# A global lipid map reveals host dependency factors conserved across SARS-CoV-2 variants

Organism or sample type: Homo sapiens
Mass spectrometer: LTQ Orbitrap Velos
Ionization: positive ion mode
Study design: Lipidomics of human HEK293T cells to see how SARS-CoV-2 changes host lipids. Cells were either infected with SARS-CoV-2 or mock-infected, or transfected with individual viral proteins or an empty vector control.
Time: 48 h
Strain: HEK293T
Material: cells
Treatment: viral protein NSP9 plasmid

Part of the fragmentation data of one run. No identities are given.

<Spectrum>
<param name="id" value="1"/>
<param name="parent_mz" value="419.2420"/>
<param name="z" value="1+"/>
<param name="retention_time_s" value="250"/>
<mzs>123.0769 127.1463 149.0307 221.1371 275.0174 293.2203 337.2099 353.7905 378.1837 402.2391</mzs>
<intensities>397 999 360 368 456 779 243 242 383 346</intensities>
</Spectrum>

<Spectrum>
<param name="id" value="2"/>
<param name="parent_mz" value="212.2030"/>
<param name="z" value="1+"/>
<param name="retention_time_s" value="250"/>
<mzs>72.2236 86.2073 95.2377 136.1978 138.0560 140.2013 152.2665 153.2384 194.3835 195.3150</mzs>
<intensities>824 999 213 542 227 200 238 254 244 424</intensities>
</Spectrum>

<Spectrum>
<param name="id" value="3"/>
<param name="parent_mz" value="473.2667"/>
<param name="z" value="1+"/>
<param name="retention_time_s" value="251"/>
<mzs>149.1435 320.9540 357.1606 405.7519 413.2835 415.3125 437.2550 450.4365 455.3276 456.1866</mzs>
<intensities>118 121 333 140 277 999 157 121 632 406</intensities>
</Spectrum>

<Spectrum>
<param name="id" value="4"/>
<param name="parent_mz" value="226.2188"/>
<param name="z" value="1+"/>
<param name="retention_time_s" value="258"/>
<mzs>150.1211 152.1682 155.1801 166.1739 167.1078 181.2234 192.1464 193.0813 208.1933 209.2214</mzs>
<intensities>665 85 127 999 314 139 132 238 372 550</intensities>
</Spectrum>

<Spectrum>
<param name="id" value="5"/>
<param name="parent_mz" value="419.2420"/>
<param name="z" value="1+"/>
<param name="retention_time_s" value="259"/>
<mzs>118.9470 127.1573 275.1609 293.1894 301.0556 302.9666 361.1918 378.2937 401.2397 402.3546</mzs>
<intensities>238 757 665 400 252 248 329 545 999 372</intensities>
</Spectrum>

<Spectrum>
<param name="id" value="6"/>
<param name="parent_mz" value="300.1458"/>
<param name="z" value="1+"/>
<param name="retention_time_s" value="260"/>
<mzs>143.9477 152.0623 162.8084 198.0552 225.7984 268.2639 272.8535 282.2461 282.2797 300.1456</mzs>
<intensities>8 8 8 8 9 24 8 10 13 999</intensities>
</Spectrum>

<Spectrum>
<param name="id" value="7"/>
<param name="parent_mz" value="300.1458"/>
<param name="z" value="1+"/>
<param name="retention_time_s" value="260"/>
<mzs>176.1874 177.1273 198.0169 254.0871 256.3134 258.2893 282.2485 283.3401</mzs>
<intensities>93 210 113 61 57 34 999 593</intensities>
</Spectrum>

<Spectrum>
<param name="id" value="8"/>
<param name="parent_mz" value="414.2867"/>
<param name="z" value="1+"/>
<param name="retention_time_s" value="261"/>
<mzs>219.0201 285.1063 322.3816 329.9849 342.9081 357.1632 368.2298 396.2056 397.3127 405.7995</mzs>
<intensities>44 42 48 109 113 161 41 259 999 74</intensities>
</Spectrum>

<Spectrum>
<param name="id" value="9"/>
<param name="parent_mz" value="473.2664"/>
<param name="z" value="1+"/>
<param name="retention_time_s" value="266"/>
<mzs>195.0880 357.2104 391.1216 412.3834 413.2486 415.0400 426.2810 455.2892 456.4075 464.9111</mzs>
<intensities>285 270 530 438 363 999 274 350 619 812</intensities>
</Spectrum>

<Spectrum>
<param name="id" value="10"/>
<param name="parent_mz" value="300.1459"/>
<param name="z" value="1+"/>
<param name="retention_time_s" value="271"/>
<mzs>102.1347 155.1940 209.2338 238.2973 239.2952 255.2850 268.3366 282.2451 283.2590 284.1549</mzs>
<intensities>111 103 117 999 920 215 881 261 868 126</intensities>
</Spectrum>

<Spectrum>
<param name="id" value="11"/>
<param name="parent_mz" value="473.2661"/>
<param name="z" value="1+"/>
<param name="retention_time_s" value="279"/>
<mzs>169.1647 288.1213 397.0914 412.7276 415.0837 427.4176 432.3710 439.7286 456.4306 457.5410</mzs>
<intensities>291 347 288 499 999 300 376 231 315 488</intensities>
</Spectrum>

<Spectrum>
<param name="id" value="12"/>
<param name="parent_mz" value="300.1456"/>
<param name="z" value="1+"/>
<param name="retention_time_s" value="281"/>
<mzs>101.9159 126.1532 128.0157 185.8639 201.1748 202.0058 239.2214 268.2662 295.9825 300.1455</mzs>
<intensities>7 7 7 7 8 6 8 19 6 999</intensities>
</Spectrum>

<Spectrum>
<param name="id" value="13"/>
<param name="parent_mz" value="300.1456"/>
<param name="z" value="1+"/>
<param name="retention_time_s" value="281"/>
<mzs>81.0978 116.1477 166.1334 238.2871 242.2271 256.1642 269.2710 281.1696 282.2254 283.2761</mzs>
<intensities>90 121 86 200 130 105 291 110 999 559</intensities>
</Spectrum>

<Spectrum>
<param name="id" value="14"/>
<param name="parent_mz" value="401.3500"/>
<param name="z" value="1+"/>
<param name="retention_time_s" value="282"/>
<mzs>181.1269 255.2344 285.2925 340.3383 341.0685 343.2613 365.0222 369.2477 383.4640 384.1309</mzs>
<intensities>78 94 123 125 301 999 90 126 354 273</intensities>
</Spectrum>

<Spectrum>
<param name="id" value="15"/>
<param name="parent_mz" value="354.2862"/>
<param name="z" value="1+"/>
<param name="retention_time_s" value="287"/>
<mzs>103.0499 175.1608 337.3380</mzs>
<intensities>999 440 170</intensities>
</Spectrum>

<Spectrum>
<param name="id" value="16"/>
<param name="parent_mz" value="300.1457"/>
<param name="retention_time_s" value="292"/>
<mzs>122.9266 132.1377 136.1542 148.9953 160.1383 254.9866 268.2656 276.1558 291.3063 300.1460</mzs>
<intensities>7 7 7 6 6 6 12 7 7 999</intensities>
</Spectrum>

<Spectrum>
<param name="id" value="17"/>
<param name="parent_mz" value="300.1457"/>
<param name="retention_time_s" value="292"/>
<mzs>86.0332 209.1064 224.2104 238.2452 239.2965 247.1897 268.3336 282.3200 283.3296</mzs>
<intensities>90 120 31 999 763 70 854 999 919</intensities>
</Spectrum>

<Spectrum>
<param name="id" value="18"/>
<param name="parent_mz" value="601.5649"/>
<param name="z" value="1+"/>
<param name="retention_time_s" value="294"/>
<mzs>240.2175 301.3145 357.2151 416.3702 519.0566 541.2957 544.4804 583.1841 584.3557 586.1721</mzs>
<intensities>160 999 115 122 219 130 109 469 440 127</intensities>
</Spectrum>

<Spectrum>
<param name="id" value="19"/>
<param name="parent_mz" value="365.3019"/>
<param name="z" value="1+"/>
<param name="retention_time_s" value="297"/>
<mzs>99.1228 115.1283 173.1642 231.1742 291.3132 307.2345 319.2646 321.0994 347.3383 356.3034</mzs>
<intensities>213 474 630 544 197 387 189 189 999 237</intensities>
</Spectrum>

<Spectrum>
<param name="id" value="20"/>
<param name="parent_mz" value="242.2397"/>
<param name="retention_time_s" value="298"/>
<mzs>85.0720 109.1291 128.0451 142.1468 144.1130 169.0698 201.0864 214.1128 225.1319</mzs>
<intensities>76 340 85 168 91 88 293 241 999</intensities>
</Spectrum>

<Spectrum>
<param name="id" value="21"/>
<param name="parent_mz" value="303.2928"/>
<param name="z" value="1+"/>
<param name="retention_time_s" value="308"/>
<mzs>240.2331 241.2365 242.2395 303.2915</mzs>
<intensities>143 287 999 178</intensities>
</Spectrum>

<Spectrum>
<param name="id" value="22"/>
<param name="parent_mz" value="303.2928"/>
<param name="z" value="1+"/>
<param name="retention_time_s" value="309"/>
<mzs>240.2731 241.2653 242.2746</mzs>
<intensities>221 617 999</intensities>
</Spectrum>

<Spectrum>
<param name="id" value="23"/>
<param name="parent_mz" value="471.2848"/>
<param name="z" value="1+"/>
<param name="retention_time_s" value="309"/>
<mzs>342.2307 357.2511 410.3564 411.2310 412.1856 413.2253 429.0965 430.2942 453.5431 454.4342</mzs>
<intensities>260 362 153 338 269 441 168 183 425 999</intensities>
</Spectrum>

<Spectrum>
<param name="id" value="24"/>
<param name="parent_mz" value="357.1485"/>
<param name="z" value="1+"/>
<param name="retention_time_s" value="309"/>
<mzs>98.9480 168.8270 194.1656 301.3367 301.8119 312.2899 327.2719 339.4122 348.9370 357.1485</mzs>
<intensities>6 7 6 7 7 7 6 8 8 999</intensities>
</Spectrum>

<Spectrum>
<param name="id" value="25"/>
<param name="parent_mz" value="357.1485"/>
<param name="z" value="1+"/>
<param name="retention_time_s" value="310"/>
<mzs>115.0240 179.0953 185.1841 247.2947 265.2814 279.2130 283.2375 296.3480 338.3924 339.3268</mzs>
<intensities>53 51 39 79 999 57 589 207 457 546</intensities>
</Spectrum>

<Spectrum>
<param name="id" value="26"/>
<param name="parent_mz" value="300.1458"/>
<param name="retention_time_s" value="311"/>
<mzs>90.0556 214.7806 268.2669 282.2461 300.1457</mzs>
<intensities>21 7 20 12 999</intensities>
</Spectrum>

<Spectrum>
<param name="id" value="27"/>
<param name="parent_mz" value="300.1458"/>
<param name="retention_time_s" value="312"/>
<mzs>90.1216 101.1157 125.1331 176.1530 199.1562 200.1328 268.2969 281.0680 282.2710 283.2840</mzs>
<intensities>294 43 43 46 100 88 121 90 999 490</intensities>
</Spectrum>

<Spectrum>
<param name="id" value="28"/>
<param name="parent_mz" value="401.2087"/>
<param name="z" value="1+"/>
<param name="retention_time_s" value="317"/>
<mzs>123.0029 171.1516 220.1910 285.2112 301.2151 313.2085 343.2643 355.2318 383.4420 384.3422</mzs>
<intensities>160 412 97 160 129 147 285 139 999 271</intensities>
</Spectrum>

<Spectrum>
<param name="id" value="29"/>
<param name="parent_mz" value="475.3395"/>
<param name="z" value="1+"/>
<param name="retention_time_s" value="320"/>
<mzs>137.1028 357.2142 388.3331 415.2454 417.2179 418.3350 419.3257 443.2920 458.4038 466.3967</mzs>
<intensities>202 999 218 301 305 207 324 213 357 226</intensities>
</Spectrum>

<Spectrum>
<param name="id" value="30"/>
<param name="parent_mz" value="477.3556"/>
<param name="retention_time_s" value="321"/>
<mzs>128.9767 270.9643 357.2279 381.1765 384.3661 417.1537 418.3030 435.0982 459.3934 460.2223</mzs>
<intensities>103 122 316 85 78 999 234 103 187 145</intensities>
</Spectrum>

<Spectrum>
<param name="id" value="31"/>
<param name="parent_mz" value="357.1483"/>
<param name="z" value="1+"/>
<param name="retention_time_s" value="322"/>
<mzs>110.9254 146.8408 150.1977 184.9109 193.1102 215.9487 262.8974 280.2765 328.9959 357.1483</mzs>
<intensities>11 10 10 11 9 10 9 10 10 999</intensities>
</Spectrum>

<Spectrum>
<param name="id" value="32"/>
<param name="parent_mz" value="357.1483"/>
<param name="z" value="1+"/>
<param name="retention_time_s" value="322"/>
<mzs>81.0855 143.1246 247.3010 254.2562 256.9697 265.3063 283.2288 283.9717 311.2495 312.3239</mzs>
<intensities>80 60 244 121 98 999 435 136 91 93</intensities>
</Spectrum>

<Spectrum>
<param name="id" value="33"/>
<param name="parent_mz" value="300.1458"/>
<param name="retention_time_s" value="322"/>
<mzs>100.9107 102.0775 107.9329 108.0529 148.8455 268.2657 300.1454</mzs>
<intensities>6 7 6 6 6 8 999</intensities>
</Spectrum>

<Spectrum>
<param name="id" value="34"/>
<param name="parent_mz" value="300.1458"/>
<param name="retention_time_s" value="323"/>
<mzs>99.1048 226.2251 238.2411 239.1614 242.2344 269.2126 270.1749 271.7818 282.2253 283.2861</mzs>
<intensities>244 117 83 99 93 159 226 168 999 672</intensities>
</Spectrum>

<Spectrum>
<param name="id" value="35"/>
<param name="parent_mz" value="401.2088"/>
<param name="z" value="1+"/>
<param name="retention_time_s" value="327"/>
<mzs>284.3575 298.2856 300.2060 314.3114 316.2788 340.4055 343.3084 382.7031 383.4351 384.3154</mzs>
<intensities>466 253 287 259 311 999 657 357 892 411</intensities>
</Spectrum>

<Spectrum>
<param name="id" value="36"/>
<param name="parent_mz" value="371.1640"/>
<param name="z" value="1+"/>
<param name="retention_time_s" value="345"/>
<mzs>110.9794 129.0869 146.9216 228.2279 241.1657 259.1423 268.2181 310.2167 352.3768 353.2421</mzs>
<intensities>251 911 525 479 721 999 524 472 470 759</intensities>
</Spectrum>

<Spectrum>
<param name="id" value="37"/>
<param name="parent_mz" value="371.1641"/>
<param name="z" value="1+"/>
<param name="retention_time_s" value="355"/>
<mzs>110.9771 128.9451 147.0282 227.2135 228.1641 241.2627 259.3018 310.6977 311.3860 355.3026</mzs>
<intensities>115 525 426 175 309 135 999 257 275 184</intensities>
</Spectrum>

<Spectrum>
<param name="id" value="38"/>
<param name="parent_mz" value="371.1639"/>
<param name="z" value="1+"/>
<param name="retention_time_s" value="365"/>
<mzs>109.9451 111.0438 146.0506 233.9374 268.2645 313.7973 321.0021 371.1639</mzs>
<intensities>7 8 7 8 113 8 14 999</intensities>
</Spectrum>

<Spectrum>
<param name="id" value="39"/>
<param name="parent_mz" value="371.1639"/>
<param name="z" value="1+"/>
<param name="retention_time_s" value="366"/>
<mzs>111.0609 129.1088 146.9990 227.2658 228.2476 241.2567 259.1642 268.2752 353.3917 354.2848</mzs>
<intensities>40 67 78 33 37 34 153 999 101 31</intensities>
</Spectrum>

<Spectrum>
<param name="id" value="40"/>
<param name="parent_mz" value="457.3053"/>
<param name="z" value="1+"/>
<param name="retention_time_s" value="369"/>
<mzs>183.9043 188.9432 199.0748 201.8533 228.2419 277.0003 311.2032 314.3495 344.2744 346.2009</mzs>
<intensities>399 449 999 380 377 412 415 416 383 390</intensities>
</Spectrum>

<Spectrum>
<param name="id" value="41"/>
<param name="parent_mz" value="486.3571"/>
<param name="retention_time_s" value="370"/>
<mzs>399.2224 469.3471</mzs>
<intensities>146 999</intensities>
</Spectrum>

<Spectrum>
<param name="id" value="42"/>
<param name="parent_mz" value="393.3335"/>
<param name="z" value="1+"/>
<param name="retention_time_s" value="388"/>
<mzs>149.0981 155.0505 172.2193 239.1348 248.2837 279.1355 308.1155 361.2861 375.4283 384.9102</mzs>
<intensities>276 834 194 423 214 280 208 249 999 309</intensities>
</Spectrum>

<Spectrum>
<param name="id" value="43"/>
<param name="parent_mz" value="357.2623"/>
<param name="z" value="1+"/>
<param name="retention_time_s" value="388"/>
<mzs>240.2325 357.2629</mzs>
<intensities>11 999</intensities>
</Spectrum>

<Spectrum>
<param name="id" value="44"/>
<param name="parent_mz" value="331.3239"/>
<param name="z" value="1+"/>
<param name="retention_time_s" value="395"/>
<mzs>268.2647 269.2680 270.2711</mzs>
<intensities>124 284 999</intensities>
</Spectrum>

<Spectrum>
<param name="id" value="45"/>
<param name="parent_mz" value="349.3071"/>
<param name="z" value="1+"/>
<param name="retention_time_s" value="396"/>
<mzs>148.9921 151.1105 194.9622 233.2229 247.1933 251.2664 267.0656 289.1577 331.3878 332.3782</mzs>
<intensities>553 229 238 698 424 225 262 189 999 744</intensities>
</Spectrum>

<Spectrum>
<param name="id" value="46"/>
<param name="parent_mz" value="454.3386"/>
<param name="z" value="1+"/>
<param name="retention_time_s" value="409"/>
<mzs>103.0905 229.2271 235.1853 273.2787 297.1374 435.4618 436.7542 437.3842</mzs>
<intensities>79 91 54 129 200 36 162 999</intensities>
</Spectrum>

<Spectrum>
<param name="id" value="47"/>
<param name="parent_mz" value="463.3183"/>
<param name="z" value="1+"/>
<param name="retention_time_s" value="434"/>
<mzs>253.1218 293.2045 383.3963 403.1890 406.3418 419.2970 427.3848 444.4682 445.4744 446.2431</mzs>
<intensities>63 88 999 78 69 156 236 127 378 388</intensities>
</Spectrum>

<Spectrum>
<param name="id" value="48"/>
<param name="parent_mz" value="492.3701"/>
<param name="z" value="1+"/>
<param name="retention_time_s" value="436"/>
<mzs>147.1777 342.8143 384.2535 387.4451 392.8920 457.3607 461.8987 474.4914 475.3143 483.8053</mzs>
<intensities>34 39 76 43 138 65 35 169 999 242</intensities>
</Spectrum>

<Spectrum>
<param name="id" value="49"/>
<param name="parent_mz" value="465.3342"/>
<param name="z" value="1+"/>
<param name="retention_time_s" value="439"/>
<mzs>133.1357 171.1588 283.2582 359.9425 383.3579 405.3718 407.3919 419.2846 421.2776 447.7191</mzs>
<intensities>154 254 203 389 316 512 293 202 211 999</intensities>
</Spectrum>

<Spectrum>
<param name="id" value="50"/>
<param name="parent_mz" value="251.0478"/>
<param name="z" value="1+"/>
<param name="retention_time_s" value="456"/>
<mzs>77.0697 96.9984 111.1372 151.0986 159.0226 163.0716 205.1795 207.1359 209.2147 233.2551</mzs>
<intensities>41 42 103 60 43 39 76 34 122 999</intensities>
</Spectrum>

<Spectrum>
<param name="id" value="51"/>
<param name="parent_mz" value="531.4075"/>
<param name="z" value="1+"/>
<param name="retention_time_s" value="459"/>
<mzs>104.1073 184.0739 185.0775 186.0783</mzs>
<intensities>46 999 365 230</intensities>
</Spectrum>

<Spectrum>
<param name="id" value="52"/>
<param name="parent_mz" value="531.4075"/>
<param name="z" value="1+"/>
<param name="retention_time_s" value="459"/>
<mzs>184.0580 185.0811 186.0889 512.4713 513.4601</mzs>
<intensities>999 333 117 684 446</intensities>
</Spectrum>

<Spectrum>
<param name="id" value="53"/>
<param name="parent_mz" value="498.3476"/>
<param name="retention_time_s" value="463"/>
<mzs>104.0854 105.1348 184.0777 185.0835 186.1058 478.4446 479.4407 480.4192 481.3202</mzs>
<intensities>82 39 239 109 84 57 249 999 36</intensities>
</Spectrum>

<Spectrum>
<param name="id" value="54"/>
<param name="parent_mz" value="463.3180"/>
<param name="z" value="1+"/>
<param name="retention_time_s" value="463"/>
<mzs>127.9144 209.2004 277.0920 352.3025 365.7666 427.2472 427.8536 427.9987 430.3631 437.8040</mzs>
<intensities>552 529 563 999 546 620 605 542 585 656</intensities>
</Spectrum>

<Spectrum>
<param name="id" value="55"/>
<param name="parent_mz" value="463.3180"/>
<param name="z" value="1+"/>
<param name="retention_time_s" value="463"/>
<mzs>221.1942 252.3129 351.3997 403.3901 405.2748 427.3523 444.3786 445.4755 446.3128 455.3291</mzs>
<intensities>152 112 119 111 95 999 391 721 560 267</intensities>
</Spectrum>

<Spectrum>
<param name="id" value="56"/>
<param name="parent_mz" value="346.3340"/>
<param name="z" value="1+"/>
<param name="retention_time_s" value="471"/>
<mzs>97.1065 121.1022 135.1066 149.1849 172.1890 254.3096 271.3177 272.3239 286.2723 328.3263</mzs>
<intensities>145 164 253 136 157 544 145 999 148 157</intensities>
</Spectrum>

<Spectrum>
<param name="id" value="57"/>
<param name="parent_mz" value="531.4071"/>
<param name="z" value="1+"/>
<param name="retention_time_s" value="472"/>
<mzs>104.1074 105.1106 184.0741 185.0777 186.0786 512.3937 531.4072</mzs>
<intensities>435 110 999 281 52 104 70</intensities>
</Spectrum>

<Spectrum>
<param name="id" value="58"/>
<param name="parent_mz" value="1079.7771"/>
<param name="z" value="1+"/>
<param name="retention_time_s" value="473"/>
<mzs>104.1073 146.9823 492.3094 551.3832</mzs>
<intensities>645 34 999 443</intensities>
</Spectrum>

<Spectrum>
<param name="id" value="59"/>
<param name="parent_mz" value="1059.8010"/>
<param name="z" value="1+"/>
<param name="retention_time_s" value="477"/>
<mzs>104.1074 105.1108 184.0741 185.0778 492.3078 511.3885 512.3954 529.4012 530.4045 531.4080</mzs>
<intensities>731 157 999 207 117 93 84 390 697 376</intensities>
</Spectrum>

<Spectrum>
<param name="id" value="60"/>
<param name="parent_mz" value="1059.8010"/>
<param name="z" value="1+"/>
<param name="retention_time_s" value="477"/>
<mzs>511.4380 512.4307 513.4792 529.4584 530.4748 531.4351 551.4306 632.5807 633.5820 634.5703</mzs>
<intensities>174 215 116 681 999 626 177 115 249 206</intensities>
</Spectrum>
